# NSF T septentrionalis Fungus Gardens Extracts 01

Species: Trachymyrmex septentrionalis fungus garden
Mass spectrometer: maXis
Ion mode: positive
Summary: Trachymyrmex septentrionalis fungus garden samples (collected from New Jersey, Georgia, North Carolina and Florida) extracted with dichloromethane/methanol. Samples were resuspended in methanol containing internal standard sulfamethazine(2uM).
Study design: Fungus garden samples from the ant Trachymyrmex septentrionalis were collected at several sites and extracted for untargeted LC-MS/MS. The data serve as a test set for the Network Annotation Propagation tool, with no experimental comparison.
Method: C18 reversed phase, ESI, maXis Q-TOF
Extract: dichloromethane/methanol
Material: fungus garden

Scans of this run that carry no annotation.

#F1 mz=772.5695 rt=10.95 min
193.0831 52
223.0985 49
235.1009 40
249.0687 49
254.1493 56
276.1261 87
278.1264 65
294.1072 38
323.1382 56
335.2189 234
340.2059 39
359.0295 43
360.0715 50
391.2802 284
392.2832 57
415.2898 41
424.2684 99
425.2840 74
480.3336 97
519.3597 103
575.4332 59
772.5624 999

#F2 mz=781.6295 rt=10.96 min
244.1362 399
245.1362 72
246.1477 485
274.1466 74
279.0827 80
290.1374 511
291.1407 106
292.1530 186
295.0778 80
300.1109 78
308.1464 175
316.1185 205
318.1342 382
334.1293 95
336.1427 999
337.1446 362
354.1560 112
390.1958 73
672.4422 109
674.4863 70
778.5204 97
779.5327 103

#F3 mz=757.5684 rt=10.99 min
252.1417 14
313.1309 13
429.1013 13
431.2476 14
433.2651 10
500.3695 16
515.3018 10
515.3832 21
544.3501 17
545.3712 12
546.3657 11
585.4461 12
600.3013 11
645.4386 105
646.4478 29
673.5190 13
691.5176 14
754.5206 10
755.5247 49
755.5808 14
755.8229 19
757.5696 999

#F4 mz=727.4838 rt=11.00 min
328.0973 61
386.2414 30
417.2946 32
419.2328 44
421.2287 36
443.1989 52
494.9367 31
517.4099 29
537.5031 29
538.4882 35
563.4509 29
581.3705 34
581.4118 44
584.3514 42
607.4139 33
707.4913 29
707.5294 50
723.4924 45
723.5388 34
724.5122 51
725.4753 144
727.4808 999

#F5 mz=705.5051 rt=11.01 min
191.1399 201
215.0497 154
251.0443 156
261.1839 170
271.1094 279
300.0602 148
327.0761 581
422.1676 153
453.2209 712
454.2144 183
563.3576 130
579.3576 914
580.3596 315
581.3890 138
593.3835 223
636.3596 133
645.5008 196
691.4856 615
703.4831 204
703.5453 606
703.8046 129
705.5093 999

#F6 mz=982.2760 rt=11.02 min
217.1026 101
225.0419 262
239.0958 293
240.0943 98
281.0501 227
295.1060 185
299.0609 564
300.0618 222
301.0610 106
341.0169 162
355.0717 999
356.0701 187
357.0678 169
359.0257 375
415.0337 219
416.0351 121
429.0884 504
430.0862 159
431.0836 138
432.0895 126
503.1056 250
505.1071 101

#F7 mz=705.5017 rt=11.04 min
215.0409 261
271.1060 129
327.0786 290
328.0788 189
341.0258 114
391.2911 216
439.2048 141
453.2203 707
454.2230 159
467.2448 174
565.3425 216
579.3629 991
580.3519 533
581.3632 159
593.3681 109
643.4866 135
645.5131 191
646.5303 139
648.4372 112
691.4807 193
703.5484 451
705.5042 999

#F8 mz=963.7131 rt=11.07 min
198.8613 112
258.2118 143
259.9698 115
300.1642 118
311.2987 176
344.1477 153
408.1665 125
464.2157 175
551.5020 129
865.6527 115
881.6198 122
902.6222 150
903.6476 129
905.7512 999
906.7709 491
959.6490 258
960.1507 324
960.6276 291
960.7034 187
961.1813 166
961.6898 691
962.1998 115

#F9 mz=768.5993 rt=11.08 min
198.9699 278
210.0805 215
284.1415 212
350.1991 579
368.2079 360
396.2748 286
424.2704 825
425.2708 429
442.2831 311
480.3307 999
526.4163 388
554.4025 452
579.3657 413
580.3658 625
705.5076 259
706.4918 517
706.5261 368
707.4957 192
707.5193 204
727.4973 190
764.6522 231
765.7221 269

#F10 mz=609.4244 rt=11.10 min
211.0936 46
222.9707 80
239.0973 81
247.2069 45
266.9910 42
279.2426 51
282.0573 45
285.0039 82
288.2371 53
297.3023 35
385.2395 67
401.1490 64
418.9889 43
436.2895 40
444.3957 41
488.3637 51
497.2693 41
569.3715 31
606.5297 40
606.5959 34
607.4052 42
609.4248 999

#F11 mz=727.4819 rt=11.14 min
195.1157 11
202.0662 14
296.0356 14
327.0869 11
466.2483 10
487.2787 14
499.3268 11
517.3444 11
579.3515 12
580.3570 47
589.5115 11
675.6658 13
684.3966 13
685.3836 12
689.4398 10
706.5063 60
707.4953 27
724.5056 29
725.3834 10
725.5756 15
725.7564 10
727.4824 999

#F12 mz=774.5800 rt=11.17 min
184.1493 201
203.1763 387
217.1934 213
223.0657 216
253.1676 189
261.0151 203
262.1241 734
264.9286 209
266.1887 197
269.2369 215
274.1230 868
292.1320 298
297.2740 215
310.1393 999
311.1503 230
327.2988 313
355.0658 454
416.3318 189
447.2465 195
539.4343 218
606.5007 827
607.5076 497
